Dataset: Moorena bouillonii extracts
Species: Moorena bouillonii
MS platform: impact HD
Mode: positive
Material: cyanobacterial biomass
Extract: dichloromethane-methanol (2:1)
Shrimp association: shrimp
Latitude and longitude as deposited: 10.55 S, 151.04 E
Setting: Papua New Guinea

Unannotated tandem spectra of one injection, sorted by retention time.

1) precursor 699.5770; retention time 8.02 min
mass/charge, rel_int %
699.576, 100.0
697.561, 11.4
337.264, 2.9
365.293, 2.5
311.285, 2.0
441.311, 2.0
696.574, 1.7
442.312, 1.2
376.242, 0.5

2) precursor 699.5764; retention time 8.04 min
mass/charge, rel_int %
699.576, 100.0
697.562, 6.6
337.265, 3.2
441.314, 1.8
365.295, 1.8
311.284, 1.0
696.580, 0.9
442.313, 0.8
395.309, 0.7
696.641, 0.7

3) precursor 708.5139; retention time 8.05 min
mass/charge, rel_int %
551.327, 100.0
607.391, 88.7
495.262, 77.1
663.455, 66.3
552.329, 39.1
608.395, 36.6
496.269, 32.8
664.457, 29.2
439.196, 13.1
705.531, 10.1

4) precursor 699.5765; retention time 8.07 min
mass/charge, rel_int %
699.576, 100.0
697.559, 4.9
337.261, 1.8
365.295, 1.7
696.584, 1.5
311.284, 1.4
441.312, 1.1
696.639, 0.5
376.238, 0.5
423.346, 0.5

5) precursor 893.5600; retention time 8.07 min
mass/charge, rel_int %
539.240, 100.0
540.243, 42.3
893.561, 24.5
615.258, 23.0
616.261, 8.8
541.247, 7.8
614.255, 3.6

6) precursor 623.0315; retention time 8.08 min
mass/charge, rel_int %
623.032, 100.0
540.004, 38.0
477.983, 13.2
558.015, 11.8
475.989, 7.4
621.504, 5.7
455.986, 5.5
393.962, 5.0
415.963, 4.6
541.008, 3.8

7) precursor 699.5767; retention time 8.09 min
mass/charge, rel_int %
699.576, 100.0
697.564, 4.0
365.296, 2.6
337.259, 2.4
311.284, 1.5
441.316, 1.1
696.651, 0.9
696.558, 0.8
503.296, 0.8
395.303, 0.6

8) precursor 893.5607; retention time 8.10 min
mass/charge, rel_int %
539.240, 100.0
540.243, 38.7
893.561, 25.5
615.259, 22.9
616.257, 7.8
541.244, 6.1
583.229, 3.3

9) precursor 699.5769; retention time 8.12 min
mass/charge, rel_int %
699.576, 100.0
697.566, 3.8
337.261, 2.7
365.294, 2.6
311.284, 1.8
696.546, 1.4
475.261, 0.9
697.661, 0.8
503.301, 0.7
441.315, 0.7

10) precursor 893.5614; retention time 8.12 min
mass/charge, rel_int %
539.240, 100.0
540.243, 38.2
893.560, 27.8
615.258, 20.4
616.259, 8.9
541.247, 6.6
614.249, 3.2

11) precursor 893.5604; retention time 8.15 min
mass/charge, rel_int %
539.240, 100.0
540.243, 38.1
615.258, 24.3
893.562, 22.4
616.259, 8.8
541.248, 7.7
614.250, 3.5

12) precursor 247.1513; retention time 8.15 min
mass/charge, rel_int %
124.061, 100.0
148.062, 14.1
165.090, 10.8
107.032, 5.2
125.065, 3.1

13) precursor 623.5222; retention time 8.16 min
mass/charge, rel_int %
623.522, 100.0
540.004, 42.6
477.986, 16.1
558.014, 14.8
393.962, 12.3
475.989, 9.4
455.984, 7.6
413.969, 7.1
621.501, 4.9
351.952, 4.9

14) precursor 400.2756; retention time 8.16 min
mass/charge, rel_int %
400.276, 100.0
399.302, 50.3

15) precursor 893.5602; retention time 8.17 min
mass/charge, rel_int %
539.240, 100.0
540.243, 41.1
893.561, 24.9
615.257, 21.7
616.259, 8.3
541.245, 7.0

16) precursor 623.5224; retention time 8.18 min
mass/charge, rel_int %
623.522, 100.0
540.004, 37.7
477.984, 19.0
558.014, 13.0
475.990, 9.6
455.983, 8.1
393.964, 8.1
541.010, 5.3
621.510, 5.1
413.974, 5.0

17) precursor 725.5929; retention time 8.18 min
mass/charge, rel_int %
725.594, 100.0
722.603, 23.4
723.607, 16.8
685.435, 9.7
686.443, 4.4
104.032, 2.9
105.041, 2.3
687.444, 1.7
589.461, 1.7
600.528, 1.6

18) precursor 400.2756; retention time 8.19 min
mass/charge, rel_int %
400.274, 100.0
398.268, 2.5

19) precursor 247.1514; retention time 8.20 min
mass/charge, rel_int %
124.061, 100.0
148.063, 30.3
107.032, 12.6
165.092, 12.3
83.030, 7.7
125.062, 6.8
149.069, 5.3
189.094, 4.1

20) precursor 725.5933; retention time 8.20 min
mass/charge, rel_int %
725.594, 100.0
722.604, 17.9
723.604, 13.9
685.437, 8.8
686.444, 5.3
105.043, 3.7
104.034, 1.5
601.512, 1.2
687.442, 1.2
589.480, 1.0

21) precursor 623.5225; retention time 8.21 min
mass/charge, rel_int %
623.521, 100.0
540.004, 45.8
477.986, 17.3
558.017, 15.1
475.988, 11.2
393.963, 9.8
455.981, 8.1
415.969, 5.8
413.973, 5.8
541.009, 5.1

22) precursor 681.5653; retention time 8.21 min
mass/charge, rel_int %
681.565, 100.0
679.548, 6.0
593.274, 3.4
615.498, 2.5
403.232, 1.6
355.272, 1.3
311.281, 1.3
635.285, 1.3
678.659, 1.2
678.513, 1.2

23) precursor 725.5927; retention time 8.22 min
mass/charge, rel_int %
725.593, 100.0
722.603, 15.5
723.604, 13.3
685.437, 5.7
686.439, 3.0
105.042, 2.8
600.521, 1.2
104.033, 1.1
722.710, 0.8
589.483, 0.8

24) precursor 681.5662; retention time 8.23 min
mass/charge, rel_int %
681.566, 100.0
679.551, 3.9
593.275, 2.4
615.497, 2.3
678.551, 1.8
594.312, 1.2
549.286, 1.0
678.616, 0.7
355.273, 0.7
607.387, 0.6

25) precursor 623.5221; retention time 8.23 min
mass/charge, rel_int %
623.522, 100.0
540.003, 53.2
477.987, 21.6
558.016, 15.4
455.981, 14.0
475.990, 12.4
393.964, 11.1
413.971, 8.1
415.963, 8.0
331.944, 6.6

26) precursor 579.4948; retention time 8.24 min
mass/charge, rel_int %
579.496, 100.0
576.554, 5.2
577.480, 3.9
577.548, 2.2
355.277, 1.8
577.326, 1.7
535.263, 1.0
167.972, 0.7

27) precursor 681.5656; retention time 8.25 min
mass/charge, rel_int %
681.565, 100.0
679.550, 3.5
359.018, 1.5
593.278, 1.4
594.280, 1.2
615.498, 1.1
311.284, 0.7
549.282, 0.6
285.257, 0.6
284.250, 0.6

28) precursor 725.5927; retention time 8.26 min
mass/charge, rel_int %
725.594, 100.0
722.605, 17.0
723.605, 11.1
685.441, 5.9
105.041, 2.5
686.444, 2.0
283.255, 1.2
104.033, 1.1
600.527, 1.0
602.519, 1.0

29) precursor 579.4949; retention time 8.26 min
mass/charge, rel_int %
579.494, 100.0
577.483, 5.3
576.545, 4.2
577.553, 2.5
355.274, 1.1
576.410, 1.0
123.017, 1.0
577.308, 1.0
535.263, 0.9
123.053, 0.7

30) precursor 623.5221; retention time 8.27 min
mass/charge, rel_int %
623.521, 100.0
540.004, 71.9
477.986, 27.7
558.015, 21.0
475.987, 17.0
393.964, 13.4
455.983, 10.5
541.006, 9.9
415.966, 9.9
331.945, 9.9

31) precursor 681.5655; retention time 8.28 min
mass/charge, rel_int %
681.566, 100.0
679.544, 2.5
615.498, 1.1
359.020, 1.1
678.571, 1.1
593.274, 0.8
105.042, 0.8
679.422, 0.7
123.018, 0.6
594.276, 0.6

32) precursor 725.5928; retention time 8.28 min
mass/charge, rel_int %
725.593, 100.0
722.600, 19.3
723.605, 12.3
685.436, 4.8
105.041, 2.1
686.437, 2.1
600.530, 1.5
104.034, 1.1
283.251, 0.8
722.522, 0.8

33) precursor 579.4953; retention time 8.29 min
mass/charge, rel_int %
579.495, 100.0
576.548, 3.5
577.477, 2.6
577.555, 2.3
577.318, 1.6
355.278, 1.4
577.384, 1.0
535.263, 0.9
576.402, 0.6

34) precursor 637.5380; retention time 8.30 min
mass/charge, rel_int %
637.537, 100.0
635.521, 6.9
352.164, 3.9
634.404, 3.1
363.208, 2.4
225.056, 1.5
635.404, 1.4
634.556, 1.3
479.269, 1.2
283.253, 1.2

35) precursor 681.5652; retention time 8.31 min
mass/charge, rel_int %
681.566, 100.0
679.544, 1.4
359.016, 0.9
615.486, 0.7
593.272, 0.7
678.569, 0.6
355.063, 0.6

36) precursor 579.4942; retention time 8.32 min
mass/charge, rel_int %
579.494, 100.0
576.553, 2.4
577.475, 2.0
577.547, 2.0
576.458, 1.0
577.323, 1.0
355.275, 0.9
535.268, 0.8
577.428, 0.8
223.083, 0.7

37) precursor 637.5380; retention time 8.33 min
mass/charge, rel_int %
637.539, 100.0
635.523, 4.0
634.406, 1.8
363.206, 1.6
635.408, 1.5
352.162, 1.5
225.055, 1.4
283.252, 1.0
311.285, 0.7
634.609, 0.6

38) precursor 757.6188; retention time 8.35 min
mass/charge, rel_int %
757.620, 100.0
755.604, 3.8
365.296, 2.9
754.580, 1.6
475.261, 1.4
688.508, 1.0
337.267, 0.9
237.091, 0.8
689.511, 0.8
561.350, 0.8

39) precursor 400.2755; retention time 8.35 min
mass/charge, rel_int %
400.275, 100.0
399.300, 71.1

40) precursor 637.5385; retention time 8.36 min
mass/charge, rel_int %
637.538, 100.0
635.522, 2.3
635.404, 1.4
634.403, 1.3
225.056, 0.9
352.162, 0.9
283.255, 0.5
634.562, 0.5
210.131, 0.5

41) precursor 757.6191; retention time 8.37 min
mass/charge, rel_int %
757.619, 100.0
755.588, 4.1
755.634, 3.2
365.299, 2.1
337.264, 2.0
689.510, 1.2
479.371, 1.1
475.271, 1.1
754.568, 1.0
687.509, 0.9

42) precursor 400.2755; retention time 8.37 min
mass/charge, rel_int %
400.276, 100.0
398.371, 3.4

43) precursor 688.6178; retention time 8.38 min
mass/charge, rel_int %
688.620, 100.0
685.435, 20.4
392.190, 18.4
686.442, 15.7
685.543, 11.8
686.539, 9.9
686.593, 7.4
393.188, 6.4
394.186, 6.3
431.082, 5.6

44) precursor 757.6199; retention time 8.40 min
mass/charge, rel_int %
757.619, 100.0
755.611, 3.0
337.264, 2.3
754.587, 2.3
755.670, 2.1
365.292, 2.1
755.562, 2.0
754.633, 1.8
688.505, 1.5
754.729, 1.4

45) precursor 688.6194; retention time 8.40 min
mass/charge, rel_int %
688.618, 100.0
685.438, 19.4
392.189, 18.6
685.542, 14.6
686.444, 13.0
686.555, 7.5
394.189, 5.6
686.612, 5.3
360.021, 5.2
359.018, 4.8

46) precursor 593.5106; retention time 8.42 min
mass/charge, rel_int %
593.510, 100.0
591.496, 8.2
590.562, 4.9
591.420, 1.5
591.576, 1.1
591.277, 0.8
565.263, 0.8
133.077, 0.7
591.332, 0.7

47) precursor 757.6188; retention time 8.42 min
mass/charge, rel_int %
757.619, 100.0
337.261, 3.6
755.603, 3.3
755.561, 2.8
754.640, 2.4
688.510, 2.3
755.710, 2.0
475.264, 1.7
690.504, 1.7
365.291, 1.4

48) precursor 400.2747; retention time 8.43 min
mass/charge, rel_int %
400.275, 100.0
90.946, 2.7

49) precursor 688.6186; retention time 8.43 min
mass/charge, rel_int %
688.618, 100.0
685.440, 19.3
685.539, 12.8
686.437, 11.4
392.190, 10.9
686.541, 10.1
600.524, 4.5
394.188, 4.4
393.193, 4.4
239.083, 3.6

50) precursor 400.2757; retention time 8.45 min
mass/charge, rel_int %
400.275, 100.0
149.107, 2.2

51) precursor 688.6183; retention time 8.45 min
mass/charge, rel_int %
688.618, 100.0
685.440, 17.4
685.538, 15.7
392.190, 12.7
686.539, 12.4
686.444, 10.8
686.600, 8.2
685.596, 8.1
394.186, 6.3
430.082, 4.3

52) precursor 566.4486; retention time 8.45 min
mass/charge, rel_int %
159.093, 100.0
133.075, 68.7
291.180, 65.8
157.077, 60.2
173.113, 59.6
175.127, 57.6
474.379, 53.6
145.077, 51.6
185.111, 50.7
209.116, 50.7

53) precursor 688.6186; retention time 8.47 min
mass/charge, rel_int %
688.618, 100.0
685.538, 16.2
685.435, 16.1
686.543, 11.9
686.443, 11.7
392.189, 10.1
394.186, 4.4
686.668, 3.3
225.109, 3.0
600.524, 3.0

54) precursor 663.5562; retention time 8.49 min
mass/charge, rel_int %
663.554, 100.0
661.547, 4.7
660.570, 3.6
380.381, 3.0
661.506, 2.8
283.252, 2.2
250.197, 2.0
219.155, 1.9
325.220, 1.9
660.498, 1.7

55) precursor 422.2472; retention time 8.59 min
mass/charge, rel_int %
114.100, 100.0
422.252, 11.8
115.107, 7.3
321.132, 7.3
237.094, 6.7
420.284, 6.6
179.046, 6.3
184.115, 5.8
420.358, 5.6
419.273, 5.5

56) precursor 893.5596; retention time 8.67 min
mass/charge, rel_int %
539.241, 100.0
893.559, 41.5
615.256, 34.5
540.244, 32.2
616.265, 11.7
541.246, 6.0
583.230, 3.9

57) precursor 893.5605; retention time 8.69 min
mass/charge, rel_int %
539.240, 100.0
893.561, 49.0
615.258, 38.9
540.242, 37.1
616.261, 14.9
541.247, 7.7
583.233, 6.4
617.262, 3.5
614.254, 3.0

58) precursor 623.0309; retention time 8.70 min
mass/charge, rel_int %
623.031, 100.0
540.004, 81.0
620.534, 25.7
477.986, 25.2
558.016, 23.8
619.528, 22.3
475.994, 19.7
393.963, 14.3
455.982, 13.0
415.967, 12.0

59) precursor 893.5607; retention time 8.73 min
mass/charge, rel_int %
539.240, 100.0
893.559, 49.2
540.241, 37.7
615.257, 33.3
616.259, 12.3
541.245, 7.4
614.250, 3.9
583.229, 3.9

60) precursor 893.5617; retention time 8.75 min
mass/charge, rel_int %
539.241, 100.0
893.560, 45.3
540.245, 38.2
615.258, 31.1
616.259, 14.8
541.244, 7.0
583.231, 4.1
614.254, 3.9
